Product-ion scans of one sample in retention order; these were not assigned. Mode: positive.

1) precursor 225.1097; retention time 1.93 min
# high, above 40% of base peak
225.110
# mid, 10-40%
207.095
# low, below 10%
136.085, 139.108, 144.984, 154.938, 155.988, 156.971, 158.996, 161.063, 161.099, 163.036, 165.056, 166.058, 193.048, 207.058, 214.756, 223.094

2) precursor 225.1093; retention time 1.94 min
# high, above 40% of base peak
225.111
# low, below 10%
107.070, 109.059, 113.058, 117.050, 131.090, 137.059, 139.071, 146.104, 146.993, 151.036, 151.115, 175.039, 178.099, 181.052, 183.966, 195.078, 208.033

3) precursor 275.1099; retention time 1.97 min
# high, above 40% of base peak
275.109
# mid, 10-40%
199.139, 216.128, 217.108, 220.043, 220.101
# low, below 10%
152.016, 157.059, 177.042, 188.076, 193.917, 218.080, 232.079, 234.075, 235.915, 239.091, 258.062, 270.897

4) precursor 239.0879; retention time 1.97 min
# high, above 40% of base peak
133.087, 239.088
# mid, 10-40%
89.053, 149.093, 152.069, 191.176, 194.144, 195.121
# low, below 10%
95.081, 114.946, 172.954, 177.111, 183.030, 197.894, 203.048, 203.068, 216.919, 220.069

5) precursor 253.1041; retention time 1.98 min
# high, above 40% of base peak
253.103
# mid, 10-40%
179.070
# low, below 10%
84.957, 111.079, 144.109, 156.037, 157.078, 174.057, 193.085, 208.148, 210.891, 216.978, 217.062, 217.983, 225.056, 229.018

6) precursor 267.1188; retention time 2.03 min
# high, above 40% of base peak
267.120
# mid, 10-40%
137.066, 179.065, 209.074, 222.088
# low, below 10%
123.040, 150.973, 162.034, 196.095, 206.100, 207.055, 208.059, 224.067, 225.889, 226.894, 236.022, 246.022, 251.110

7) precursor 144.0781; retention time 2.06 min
# high, above 40% of base peak
144.076
# mid, 10-40%
121.962
# low, below 10%
107.086, 120.019, 127.036, 131.045

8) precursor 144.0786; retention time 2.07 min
# high, above 40% of base peak
144.077
# mid, 10-40%
121.961
# low, below 10%
80.938, 107.086, 120.022, 121.012, 125.062, 134.024

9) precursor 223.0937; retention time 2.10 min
# high, above 40% of base peak
223.093
# low, below 10%
149.093

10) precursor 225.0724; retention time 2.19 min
# high, above 40% of base peak
225.073
# mid, 10-40%
151.041
# low, below 10%
85.062, 95.083, 125.051, 147.111, 150.100, 151.062, 155.066, 162.093, 163.119, 168.055, 177.060, 179.072, 191.971, 205.065, 207.134, 208.103

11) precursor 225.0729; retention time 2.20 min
# high, above 40% of base peak
225.074
# mid, 10-40%
152.041, 169.053, 183.069, 207.137, 223.096
# low, below 10%
105.064, 127.036, 143.102, 149.097, 168.084, 177.005, 187.059, 197.113, 198.016, 204.066, 217.032, 217.065

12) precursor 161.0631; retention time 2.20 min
# high, above 40% of base peak
161.064
# mid, 10-40%
104.035, 147.063
# low, below 10%
113.962, 117.034, 121.064, 122.044, 125.063, 126.038, 130.048, 140.004, 143.000, 148.040, 149.053

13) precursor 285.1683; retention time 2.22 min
# high, above 40% of base peak
285.168
# mid, 10-40%
169.083, 211.095, 253.088, 268.160, 283.121
# low, below 10%
116.070, 132.082, 180.032, 181.080, 182.075, 183.104, 185.077, 203.135, 205.084, 264.026, 265.144, 266.176

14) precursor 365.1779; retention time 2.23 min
# high, above 40% of base peak
365.179
# mid, 10-40%
347.172
# low, below 10%
159.094, 193.048, 207.066, 209.081, 226.090, 234.087, 249.109, 267.066, 273.127, 275.127, 299.082, 301.109, 303.176, 305.087, 319.110, 331.109

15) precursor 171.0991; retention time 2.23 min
# high, above 40% of base peak
171.098
# mid, 10-40%
135.077, 150.038
# low, below 10%
81.029, 96.077, 107.082, 111.127, 113.053, 125.085, 127.037, 131.947, 134.067, 148.052, 149.059, 152.025, 155.038, 158.088, 167.041

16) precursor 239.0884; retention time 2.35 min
# high, above 40% of base peak
239.088
# low, below 10%
95.047, 105.030, 135.020, 137.015, 152.058, 153.087, 164.174, 175.111, 193.127, 209.111, 210.066, 217.071, 220.133, 223.081, 223.132, 225.061, 232.054

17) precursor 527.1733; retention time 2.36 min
# high, above 40% of base peak
527.173
# mid, 10-40%
251.124
# low, below 10%
201.060, 241.139, 242.138, 244.104, 252.131, 253.139, 281.139, 283.151, 297.118, 309.132, 324.113, 329.086, 351.144, 424.208, 433.133, 465.170

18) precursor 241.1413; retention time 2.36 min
# high, above 40% of base peak
241.141
# mid, 10-40%
126.052
# low, below 10%
113.966, 139.036, 159.079, 165.091, 176.111, 182.034, 182.083, 189.089, 200.083, 220.068, 222.080, 224.138, 225.140, 228.058, 235.103, 239.089

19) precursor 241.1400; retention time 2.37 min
# high, above 40% of base peak
241.139
# mid, 10-40%
126.052, 223.126
# low, below 10%
127.051, 135.080, 137.050, 151.111, 153.089, 158.101, 158.979, 160.044, 165.126, 181.047, 197.126, 207.110, 207.135, 230.068, 239.086

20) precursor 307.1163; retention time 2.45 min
# high, above 40% of base peak
307.116
# mid, 10-40%
244.067, 247.134, 259.041
# low, below 10%
141.074, 149.058, 160.046, 170.211, 174.055, 183.787, 250.019, 259.102, 269.065, 289.109, 295.079, 300.152, 305.102, 305.156

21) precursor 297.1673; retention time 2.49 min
# high, above 40% of base peak
297.167
# mid, 10-40%
151.072, 193.141, 237.112, 279.117, 295.154
# low, below 10%
128.116, 144.977, 163.107, 195.103, 202.052, 221.128, 263.107, 263.159, 267.143, 274.033, 276.074, 279.146

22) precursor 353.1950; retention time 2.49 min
# high, above 40% of base peak
353.192
# mid, 10-40%
351.174
# low, below 10%
123.038, 133.087, 166.058, 177.135, 204.111, 205.106, 210.094, 217.118, 219.101, 223.116, 242.119, 250.117, 276.082, 281.072, 334.156, 351.083

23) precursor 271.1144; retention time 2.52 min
# high, above 40% of base peak
271.114
# mid, 10-40%
215.134, 217.120
# low, below 10%
109.062, 125.094, 135.079, 166.089, 201.102, 207.141, 209.112, 209.146, 211.096, 227.016, 243.034, 250.115, 252.158, 253.109, 255.113

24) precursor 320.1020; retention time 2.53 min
# high, above 40% of base peak
174.970, 249.111, 320.101
# mid, 10-40%
127.071, 155.026, 158.998, 167.067, 181.086, 187.072, 189.099, 205.086, 222.139, 233.047, 233.101, 269.006, 281.015, 290.089, 311.019

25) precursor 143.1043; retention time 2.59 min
# high, above 40% of base peak
83.081, 97.096, 125.094, 143.106
# mid, 10-40%
98.101, 107.080, 126.098
# low, below 10%
79.049, 81.055, 83.046, 84.084, 85.062, 101.089, 117.951, 130.032, 131.960

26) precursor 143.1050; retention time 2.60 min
# high, above 40% of base peak
97.097, 143.104
# mid, 10-40%
125.092
# low, below 10%
84.086, 96.026, 96.096, 102.010, 125.069, 131.961, 135.044

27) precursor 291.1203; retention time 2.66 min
# high, above 40% of base peak
291.123
# low, below 10%
83.081, 105.064, 143.023, 155.037, 155.102, 159.066, 165.071, 167.018, 176.042, 181.048, 186.089, 189.125, 198.070, 234.135, 257.178, 265.054, 289.111

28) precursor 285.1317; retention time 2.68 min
# high, above 40% of base peak
123.038, 156.007, 285.131
# mid, 10-40%
80.017, 97.058, 108.043, 121.103, 123.111, 169.111, 185.089, 207.104, 223.145, 226.117, 249.186, 251.127, 266.140, 267.147, 283.153

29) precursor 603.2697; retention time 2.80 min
# high, above 40% of base peak
415.164
# mid, 10-40%
245.069, 263.080, 416.168
# low, below 10%
227.058, 417.168, 433.173

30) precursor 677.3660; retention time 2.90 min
# high, above 40% of base peak
677.362
# mid, 10-40%
674.357, 674.860
# low, below 10%
89.054, 177.114, 325.199, 335.185, 351.173, 365.137, 365.195, 367.207, 368.213, 381.201, 391.203, 393.194, 666.370, 666.876, 675.352

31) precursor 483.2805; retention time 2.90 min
# high, above 40% of base peak
89.055, 481.244
# mid, 10-40%
123.040, 131.071, 133.084, 166.089, 177.109, 183.094, 210.120, 225.109, 283.152, 331.148, 375.160, 463.242, 480.241
# low, below 10%
181.081, 187.109, 446.228

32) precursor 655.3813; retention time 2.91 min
# high, above 40% of base peak
89.054, 133.084, 325.202, 652.347, 653.231, 653.367
# mid, 10-40%
99.045, 151.036, 227.029, 263.141, 283.174, 339.175, 341.130, 351.162, 368.234, 375.105, 653.281, 653.320

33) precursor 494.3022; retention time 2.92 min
# high, above 40% of base peak
89.056, 133.083, 155.098, 177.110
# mid, 10-40%
80.050, 124.075, 134.088, 151.039, 185.082, 199.120, 219.122, 221.140, 233.080, 251.124, 313.090, 491.260, 491.764, 492.258

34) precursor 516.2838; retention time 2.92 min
# high, above 40% of base peak
516.283
# mid, 10-40%
133.082, 191.142, 209.153, 307.155
# low, below 10%
87.037, 89.055, 127.031, 177.112, 210.159, 233.075, 276.159, 305.133, 309.172, 329.134, 513.273, 513.785, 514.305

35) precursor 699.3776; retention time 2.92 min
# high, above 40% of base peak
699.378
# mid, 10-40%
89.054, 133.085, 696.368, 696.869, 697.380
# low, below 10%
131.067, 181.043, 295.196, 301.092, 307.201, 368.203, 421.931, 427.236, 528.206, 551.250, 644.240, 650.384

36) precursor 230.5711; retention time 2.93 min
# high, above 40% of base peak
105.030, 197.010
# mid, 10-40%
106.032, 149.057, 150.059, 160.989, 179.000, 181.036, 207.052, 215.022, 225.064
# low, below 10%
145.013, 147.979, 163.026, 198.018, 208.059, 212.105

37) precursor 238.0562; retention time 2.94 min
# high, above 40% of base peak
105.029, 149.058
# mid, 10-40%
182.976, 194.972, 212.981
# low, below 10%
106.032, 119.077, 150.065, 163.076, 178.999, 196.947, 200.981, 203.104, 220.982, 221.117, 230.008, 230.989, 238.056

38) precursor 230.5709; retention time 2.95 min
# high, above 40% of base peak
105.030
# mid, 10-40%
145.015, 149.058, 150.059, 163.027, 179.000, 197.010, 207.056, 215.023, 225.066
# low, below 10%
105.007, 106.032, 118.996, 160.991, 179.999, 181.035, 198.009, 212.098

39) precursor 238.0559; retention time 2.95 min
# high, above 40% of base peak
105.030
# mid, 10-40%
149.057
# low, below 10%
81.027, 119.062, 119.091, 133.092, 137.090, 150.060, 163.023, 163.071, 165.060, 179.099, 182.975, 200.983, 204.091, 212.984, 213.987, 221.116

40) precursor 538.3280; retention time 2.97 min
# high, above 40% of base peak
89.056, 133.083, 155.100, 177.109, 181.051, 325.203, 535.285
# mid, 10-40%
111.070, 139.027, 211.095, 230.071, 281.100, 325.157, 495.278, 503.271, 535.252, 536.252, 536.292

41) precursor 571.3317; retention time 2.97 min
# high, above 40% of base peak
89.057, 133.084, 166.089, 177.110, 184.071, 188.102, 210.115, 232.131, 569.295, 569.326
# mid, 10-40%
144.076, 221.138, 254.141, 361.162, 365.139, 568.299, 569.256, 571.328

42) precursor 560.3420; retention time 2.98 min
# high, above 40% of base peak
89.055, 133.084, 155.096, 177.110, 233.078, 349.163, 351.178
# mid, 10-40%
87.040, 149.054, 181.048, 199.126, 221.141, 293.125, 295.149, 351.216, 352.181, 557.298, 557.800

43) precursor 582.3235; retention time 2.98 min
# high, above 40% of base peak
582.324
# low, below 10%
177.111, 181.049, 184.068, 188.100, 221.132, 235.096, 325.162, 337.109, 341.105, 357.148, 465.214, 571.831, 579.312, 579.831, 580.254, 580.322, 580.811

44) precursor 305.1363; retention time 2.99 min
# high, above 40% of base peak
305.136
# low, below 10%
95.047, 137.059, 151.110, 183.133, 187.057, 189.091, 191.097, 211.085, 227.154, 236.111, 237.951, 260.201, 266.106, 284.111, 285.186, 303.125, 303.159

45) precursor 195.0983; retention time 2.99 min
# high, above 40% of base peak
195.099
# mid, 10-40%
139.036
# low, below 10%
109.063, 110.064, 113.959, 133.086, 148.065, 149.096, 152.112, 154.938, 161.053, 161.079, 164.061, 173.115, 175.030, 177.105, 179.066, 185.082

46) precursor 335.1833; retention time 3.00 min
# high, above 40% of base peak
335.183
# low, below 10%
109.058, 113.130, 137.057, 149.059, 149.092, 153.046, 155.103, 168.049, 171.070, 231.089, 235.094, 253.126, 315.116, 317.133, 317.242, 333.129, 333.170

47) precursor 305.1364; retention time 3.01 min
# high, above 40% of base peak
305.137
# low, below 10%
151.074, 167.102, 181.095, 202.096, 214.083, 225.152, 227.159, 229.088, 229.130, 238.056, 243.155, 285.087, 285.127, 287.090, 292.126, 295.112, 303.149

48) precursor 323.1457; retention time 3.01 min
# high, above 40% of base peak
323.149
# mid, 10-40%
321.131, 321.170
# low, below 10%
97.061, 99.036, 119.082, 123.038, 137.099, 191.113, 239.057, 239.129, 241.114, 261.153, 265.154, 268.104, 289.185, 305.171, 307.154

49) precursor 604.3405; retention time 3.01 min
# high, above 40% of base peak
133.083, 604.335
# mid, 10-40%
89.055, 102.063, 146.089, 155.098, 177.110, 199.121, 221.136, 265.169, 365.145, 365.194
# low, below 10%
87.041, 178.112, 232.131, 323.145, 601.976, 602.021

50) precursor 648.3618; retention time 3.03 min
# high, above 40% of base peak
648.362
# mid, 10-40%
89.056, 133.083, 305.134, 337.111, 363.175, 365.198, 443.199, 646.380
# low, below 10%
166.092, 177.107, 243.146, 259.089, 363.214, 367.176, 391.171, 645.348, 645.870

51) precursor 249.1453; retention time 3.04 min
# high, above 40% of base peak
249.145
# mid, 10-40%
129.053
# low, below 10%
85.059, 139.005, 144.104, 145.095, 147.009, 151.073, 167.105, 170.055, 175.077, 179.008, 185.135, 189.152, 192.061, 198.961, 214.046, 241.097

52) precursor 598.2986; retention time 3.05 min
# high, above 40% of base peak
184.072, 598.300
# mid, 10-40%
595.344
# low, below 10%
133.094, 167.070, 185.078, 209.080, 209.107, 283.153, 295.156, 305.134, 306.137, 337.107, 349.195, 399.161, 498.189, 595.269, 596.344

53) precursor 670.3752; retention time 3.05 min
# high, above 40% of base peak
670.378
# mid, 10-40%
133.085, 667.361
# low, below 10%
89.055, 124.082, 134.084, 164.101, 177.104, 287.178, 309.206, 349.156, 357.211, 361.198, 405.224, 426.227, 667.899, 668.302, 668.399

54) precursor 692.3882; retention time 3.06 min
# high, above 40% of base peak
692.388
# low, below 10%
81.030, 133.082, 171.080, 171.104, 196.102, 201.130, 325.204, 347.186, 365.210, 367.211, 377.165, 381.145, 381.195, 458.371, 673.646, 689.370, 689.900

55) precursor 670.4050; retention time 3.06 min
# high, above 40% of base peak
133.083, 177.109
# mid, 10-40%
89.058, 97.060, 139.072, 155.091, 199.127, 221.136, 243.154, 249.102, 265.160, 369.210, 377.199, 425.197, 621.378, 667.356, 668.361, 668.399

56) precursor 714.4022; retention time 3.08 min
# high, above 40% of base peak
714.397
# low, below 10%
79.049, 133.088, 188.101, 203.105, 207.137, 210.136, 221.134, 341.882, 391.236, 407.208, 524.078, 572.485, 703.429, 703.922, 711.382, 711.916, 712.424

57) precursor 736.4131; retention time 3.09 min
# high, above 40% of base peak
736.411
# mid, 10-40%
133.083, 407.203, 733.935
# low, below 10%
177.112, 221.139, 293.134, 345.140, 349.203, 351.195, 367.210, 369.125, 392.213, 423.193, 453.241, 704.781, 718.018, 734.437

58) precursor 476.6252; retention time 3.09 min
# high, above 40% of base peak
89.056, 133.084, 146.092, 177.110
# mid, 10-40%
102.064, 124.078, 144.076, 168.103, 183.104, 213.114, 233.076, 249.149, 261.110, 265.139, 315.169, 417.117, 461.240, 474.215

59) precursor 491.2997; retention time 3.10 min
# high, above 40% of base peak
89.056, 133.083, 155.098, 177.112
# mid, 10-40%
80.050, 146.093, 163.109, 175.096, 223.134, 233.076, 249.145, 267.153, 279.152, 291.115, 305.141, 473.247, 488.239, 489.249

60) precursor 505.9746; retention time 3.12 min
# high, above 40% of base peak
89.055, 133.083, 177.109
# mid, 10-40%
80.052, 124.081, 146.090, 155.098, 166.091, 199.125, 210.113, 221.136, 249.145, 279.157, 299.048, 321.138, 447.272, 489.263, 503.252

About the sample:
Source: Homo sapiens
Acquired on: maXis
Study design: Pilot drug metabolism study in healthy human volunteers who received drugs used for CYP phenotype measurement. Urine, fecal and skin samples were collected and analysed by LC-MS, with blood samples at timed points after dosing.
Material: skin
Clinical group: healthy
Study: DrugMetabolism
